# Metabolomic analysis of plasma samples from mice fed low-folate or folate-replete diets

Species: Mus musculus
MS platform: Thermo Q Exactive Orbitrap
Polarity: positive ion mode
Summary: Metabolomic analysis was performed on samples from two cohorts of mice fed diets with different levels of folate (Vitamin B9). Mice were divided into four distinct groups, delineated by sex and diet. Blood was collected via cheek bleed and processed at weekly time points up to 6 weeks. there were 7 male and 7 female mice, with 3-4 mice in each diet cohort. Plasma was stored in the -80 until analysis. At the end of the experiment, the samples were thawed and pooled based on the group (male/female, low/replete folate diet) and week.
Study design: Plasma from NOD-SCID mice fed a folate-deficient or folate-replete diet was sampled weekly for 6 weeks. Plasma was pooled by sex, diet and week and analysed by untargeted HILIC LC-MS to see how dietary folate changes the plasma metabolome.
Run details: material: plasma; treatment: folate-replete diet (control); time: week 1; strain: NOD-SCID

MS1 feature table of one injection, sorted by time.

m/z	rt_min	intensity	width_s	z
129.066	5.08	2.2e5	26	-
92.083	5.08	2.2e5	22	-
132.052	5.08	1.8e5	18	-
781.254	5.08	1.6e5	11	-
249.185	5.08	1.4e5	52	-
236.073	5.08	1.3e5	11	-
176.177	5.08	1.3e5	12	-
129.144	5.08	1.2e5	12	-
210.050	5.10	2.5e5	19	-
174.107	5.10	1.7e5	14	-
176.175	5.10	1.6e5	16	-
84.508	5.12	5.9e5	13	-
887.119	5.12	3.6e5	14	-
169.084	5.12	3.1e5	15	-
129.100	5.12	2.7e5	11	-
178.118	5.12	2.3e5	21	-
87.287	5.12	1.8e5	7	-
151.061	5.12	1.5e5	16	-
887.453	5.12	1.4e5	12	-
394.189	5.12	1.3e5	24	-
192.102	5.12	1.0e5	24	-
875.765	5.14	4.4e5	18	3
621.063	5.14	3.2e5	38	-
876.768	5.14	2.0e5	7	-
830.085	5.14	1.5e5	8	-
190.050	5.14	1.3e5	56	-
349.092	5.16	3.5e5	15	-
550.193	5.16	3.4e5	14	-
92.601	5.16	1.4e5	20	-
797.586	5.16	1.4e5	26	-
119.070	5.18	1.2e6	13	-
120.102	5.18	1.1e6	13	-
445.222	5.18	5.0e5	13	-
356.154	5.18	3.0e5	20	-
590.279	5.18	2.6e5	11	-
71.049	5.18	2.6e5	8	-
881.443	5.18	2.3e5	20	-
545.204	5.18	1.9e5	9	-
839.632	5.18	1.6e5	33	-
89.729	5.18	1.6e5	19	-
441.229	5.18	1.4e5	7	-
133.086	5.18	1.3e5	16	-
227.139	5.18	1.3e5	27	-
92.844	5.18	1.0e5	41	-
326.197	5.18	1.0e5	7	-
456.246	5.20	9.7e5	11	-
425.199	5.20	9.0e5	12	1
83.049	5.20	5.0e5	16	-
424.203	5.20	4.1e5	13	-
245.119	5.20	2.4e5	13	-
455.250	5.20	1.8e5	14	-
804.736	5.20	1.8e5	18	-
549.197	5.20	1.5e5	11	-
877.104	5.20	1.3e5	13	-
336.058	5.20	1.2e5	24	-
263.129	5.22	1.0e6	13	1
298.166	5.22	6.6e5	14	-
257.085	5.22	3.0e5	18	-
933.458	5.22	2.6e5	35	1
348.096	5.22	2.5e5	12	-
829.553	5.22	1.9e5	22	-
324.163	5.22	1.7e5	15	-
156.065	5.22	1.6e5	21	-
447.346	5.22	1.3e5	38	-
521.343	5.22	1.3e5	9	-
258.081	5.24	1.2e6	20	-
303.122	5.24	1.1e6	13	-
402.140	5.24	1.0e6	16	1
401.144	5.24	5.5e5	16	-
876.435	5.24	5.0e5	16	-
302.126	5.24	3.2e5	12	-
262.133	5.24	3.1e5	12	-
121.966	5.24	3.1e5	90	-
836.745	5.24	2.4e5	25	-
447.181	5.24	1.9e5	9	-
442.226	5.24	1.9e5	11	-
412.220	5.24	1.3e5	7	-
446.185	5.24	9.8e4	8	-
381.173	5.26	3.8e5	9	-
881.777	5.26	2.7e5	25	3
328.139	5.26	2.2e5	28	-
546.200	5.26	2.1e5	13	-
71.049	5.26	2.1e5	8	-
87.063	5.26	2.1e5	8	-
380.175	5.26	2.1e5	16	-
297.170	5.26	1.6e5	13	-
319.096	5.26	1.4e5	9	-
186.093	5.26	1.4e5	6	-
296.187	5.26	1.4e5	13	-
161.096	5.26	1.2e5	18	-
203.184	5.26	1.1e5	20	-
141.066	5.28	5.8e5	25	-
253.144	5.28	4.4e5	12	-
83.060	5.28	4.4e5	7	-
189.073	5.28	2.9e5	14	-
402.192	5.28	2.7e5	13	-
241.054	5.28	2.6e5	14	-
212.106	5.28	2.4e5	6	-
127.056	5.28	1.7e5	12	-
258.099	5.28	1.5e5	9	-
